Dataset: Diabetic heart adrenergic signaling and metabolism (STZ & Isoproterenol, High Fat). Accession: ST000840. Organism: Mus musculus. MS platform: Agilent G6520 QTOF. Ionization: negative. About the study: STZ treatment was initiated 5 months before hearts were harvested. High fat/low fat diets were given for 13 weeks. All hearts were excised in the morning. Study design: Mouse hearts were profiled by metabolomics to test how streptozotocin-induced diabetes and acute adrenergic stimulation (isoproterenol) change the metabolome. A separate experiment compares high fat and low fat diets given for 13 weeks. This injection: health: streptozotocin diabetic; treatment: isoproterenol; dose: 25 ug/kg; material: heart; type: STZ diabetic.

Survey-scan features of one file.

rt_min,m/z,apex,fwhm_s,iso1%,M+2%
3.81,407.242,8.5e2,10,-,-
3.83,786.490,1.2e3,18,-,-
3.83,170.068,1.1e3,25,-,-
3.83,1161.782,9.7e2,7,-,-
3.83,914.543,8.6e2,25,-,-
3.84,317.230,4.4e3,13,30,-
3.84,200.998,2.6e3,4,-,-
3.84,313.206,1.2e3,8,-,-
3.84,195.057,1.1e3,13,-,-
3.84,1116.803,1.1e3,15,67,-
3.84,763.515,1.0e3,15,-,-
3.84,397.214,1.0e3,12,-,-
3.86,761.547,1.9e3,17,-,-
3.86,125.016,1.2e3,39,-,-
3.86,629.433,1.2e3,7,-,-
3.86,829.507,1.1e3,6,-,-
3.86,368.211,9.8e2,5,-,-
3.86,631.440,9.3e2,10,-,-
3.87,1132.753,4.5e3,19,79,-
3.87,319.241,1.1e3,4,-,-
3.87,872.550,1.1e3,15,-,-
3.89,231.198,1.8e3,14,-,-
3.91,259.229,4.4e3,15,26,-
3.91,848.547,2.6e3,28,-,-
3.91,877.545,1.2e3,14,-,-
3.91,821.498,1.0e3,14,-,-
3.91,764.499,9.3e2,5,-,-
3.92,1134.765,3.2e3,17,48,-
3.92,482.265,2.0e3,15,-,-
3.92,773.535,1.1e3,6,-,-
3.92,887.527,9.9e2,23,-,-
3.94,336.282,2.2e3,13,-,-
3.94,487.303,1.7e3,15,-,-
3.94,607.444,1.3e3,8,-,-
3.94,338.179,9.1e2,5,-,-
3.96,341.198,2.9e3,22,-,-
3.96,120.036,1.7e3,5,-,-
3.96,849.546,1.4e3,26,-,-
3.97,605.436,3.5e3,17,-,-
3.97,486.291,1.4e3,15,-,-
3.97,347.215,1.2e3,12,-,-
3.99,574.427,4.7e3,21,42,-
3.99,844.498,2.0e3,29,-,-
3.99,188.035,1.5e3,20,-,-
3.99,263.223,1.3e3,8,-,-
3.99,1130.739,9.8e2,13,-,-
4.01,737.508,2.7e3,30,-,-
4.01,945.600,2.2e3,24,69,-
4.01,827.483,1.5e3,28,-,-
4.01,1090.796,1.3e3,13,-,-
4.01,146.071,1.1e3,10,-,-
4.02,489.321,1.6e3,12,-,-
4.04,369.101,4.4e3,59,-,-
4.04,362.223,1.8e3,14,-,-
4.04,825.511,1.6e3,41,-,-
4.06,869.505,2.7e3,31,46,-
4.06,318.993,1.8e3,43,-,-
4.06,744.501,1.6e3,6,-,-
4.07,271.225,2.1e3,8,-,-
4.07,1094.787,1.8e3,19,-,-
4.07,738.506,1.4e3,31,-,-
4.07,420.290,1.3e3,13,-,-
4.09,784.462,4.6e3,37,61,-
4.09,418.276,4.0e3,16,-,-
4.09,616.440,3.3e3,25,-,-
4.09,323.276,2.7e3,16,-,-
4.09,1058.743,2.7e3,16,-,-
4.09,311.146,2.6e3,5,-,-
4.09,286.258,2.4e3,21,-,-
4.09,1114.795,1.8e3,31,-,-
4.09,800.527,1.6e3,18,-,-
4.09,547.147,1.5e3,44,-,-
4.09,739.504,1.4e3,27,-,-
4.09,1040.787,1.2e3,12,-,-
4.11,618.452,4.2e3,26,-,-
4.11,812.513,3.7e3,27,50,-
4.11,261.209,2.9e3,18,-,-
4.11,1070.778,2.7e3,17,-,-
4.11,347.209,2.4e3,12,-,-
4.11,491.282,2.3e3,15,-,-
4.11,887.535,1.6e3,15,-,-
4.11,1106.742,1.5e3,22,-,-
4.11,1072.762,1.5e3,18,-,-
4.12,585.462,2.8e3,16,-,-
4.12,373.217,2.5e3,18,-,-
4.12,823.548,2.5e3,107,-,-
4.12,131.026,2.3e3,41,-,-
4.12,1092.786,2.1e3,17,71,-
4.12,1096.779,1.3e3,13,-,-
4.12,845.504,1.3e3,40,-,-
4.12,835.490,1.3e3,16,-,-
4.12,957.520,1.3e3,10,-,-
4.14,101.017,3.6e3,42,-,-
4.14,824.518,3.2e3,43,-,-
4.14,321.228,1.9e3,6,-,-
4.14,597.404,1.7e3,10,-,-
4.14,827.492,1.7e3,10,-,-
4.14,617.442,1.3e3,27,-,-
4.16,363.308,3.3e3,17,-,-
4.16,218.022,3.0e3,68,-,-
4.16,1064.786,2.9e3,15,66,-
4.16,299.244,2.3e3,8,-,-
4.16,107.028,2.2e3,27,-,-
4.16,1059.746,1.9e3,15,-,-
4.16,780.524,1.8e3,18,-,-
4.16,786.489,1.8e3,21,-,-
4.16,619.454,1.8e3,16,-,-
4.16,752.522,1.5e3,22,-,-
4.17,557.433,3.6e3,9,41,-
4.17,379.230,2.4e3,12,-,-
4.17,834.488,2.3e3,31,-,-
4.17,1082.743,2.0e3,21,-,-
4.17,1034.743,1.4e3,9,-,-
4.17,579.416,1.3e3,6,-,-
4.19,352.207,1.9e3,9,-,-
4.19,149.036,1.8e3,34,-,-
4.19,333.196,1.7e3,11,-,-
4.19,685.370,1.6e3,28,-,-
4.19,760.461,1.0e3,20,-,-
4.21,795.488,4.8e3,28,55,-
4.21,1036.759,3.1e3,10,76,-
4.21,237.209,2.4e3,7,-,-
4.21,1198.179,2.3e3,10,-,-
4.21,1042.802,2.2e3,12,65,-
4.21,349.210,1.2e3,4,-,-
4.22,852.527,2.1e3,44,-,-
4.22,801.493,1.6e3,7,-,-
4.22,533.433,1.4e3,5,-,-
4.22,847.594,1.3e3,7,-,-
4.22,892.535,1.1e3,23,-,-
4.22,711.914,1.0e3,101,-,-
4.22,811.482,9.7e2,14,-,-
4.22,805.513,9.0e2,7,-,-
4.24,85.023,4.8e3,74,-,-
4.24,71.009,3.5e3,47,-,-
4.24,557.266,2.3e3,14,-,-
4.24,433.260,2.1e3,5,-,-
4.24,802.491,1.4e3,17,-,-
4.24,121.023,1.2e3,5,-,-
4.24,862.528,9.2e2,5,-,-
4.24,682.565,8.9e2,30,-,-
4.26,467.297,2.6e3,10,39,-
4.26,174.019,2.0e3,28,-,-
4.26,877.546,1.7e3,22,-,-
4.26,1174.179,1.3e3,7,-,-
4.26,359.107,1.3e3,7,-,-
4.26,195.128,1.3e3,14,-,-
4.26,898.592,9.2e2,15,-,-
4.26,860.526,9.2e2,4,-,-
4.27,205.184,2.6e3,8,-,-
4.27,239.117,2.6e3,10,-,-
4.27,661.369,1.6e3,7,-,-
4.27,897.602,1.5e3,16,-,-
4.29,156.054,2.0e3,29,-,-
4.29,851.529,2.0e3,25,-,-
4.29,431.245,1.7e3,9,-,-
4.29,1037.038,1.7e3,34,34,-
4.29,325.190,1.2e3,9,-,-
4.31,331.246,2.7e3,9,-,-
4.31,824.503,1.6e3,17,-,-
4.31,313.204,1.4e3,5,-,-
4.31,1172.165,1.1e3,8,-,-
4.31,558.273,8.8e2,8,-,-
4.32,271.214,4.3e3,9,22,-
4.32,95.007,3.2e3,67,-,-
4.32,331.245,2.6e3,49,-,-
4.32,271.096,2.0e3,10,-,-
4.32,535.283,1.5e3,14,50,33
4.32,600.211,1.3e3,24,-,-
4.34,351.310,3.5e3,24,32,-
4.34,123.999,3.0e3,39,-,-
4.34,298.129,1.4e3,20,-,-
4.34,291.182,1.1e3,21,-,-
4.34,128.061,1.1e3,30,-,-
4.34,479.155,9.3e2,13,-,-
4.34,1148.159,9.2e2,8,-,-
4.36,876.542,2.9e3,48,-,-
4.36,198.063,2.9e3,22,-,-
4.36,179.165,9.1e2,13,-,-
4.37,801.482,1.9e3,18,-,-
4.37,270.213,1.7e3,7,-,-
4.37,533.264,1.3e3,16,-,-
4.37,900.478,1.1e3,4,58,-
4.37,878.546,8.6e2,13,-,-
4.39,255.121,3.0e3,17,-,-
4.39,146.072,1.5e3,31,-,-
4.39,210.064,1.4e3,16,-,-
4.39,991.915,9.1e2,15,-,-
4.39,1009.971,8.4e2,98,-,-
4.41,359.103,1.2e3,27,-,-
4.42,189.987,4.5e3,4,-,-
4.42,190.973,3.0e3,9,-,-
4.42,321.227,2.5e3,15,19,-
4.42,531.252,2.1e3,19,-,-
4.42,555.134,1.4e3,26,-,-
4.42,326.297,1.0e3,18,-,-
4.42,108.015,9.7e2,10,-,-
4.44,118.068,2.9e3,44,-,-
4.44,172.949,9.7e2,20,-,-
4.44,554.141,9.2e2,12,-,-
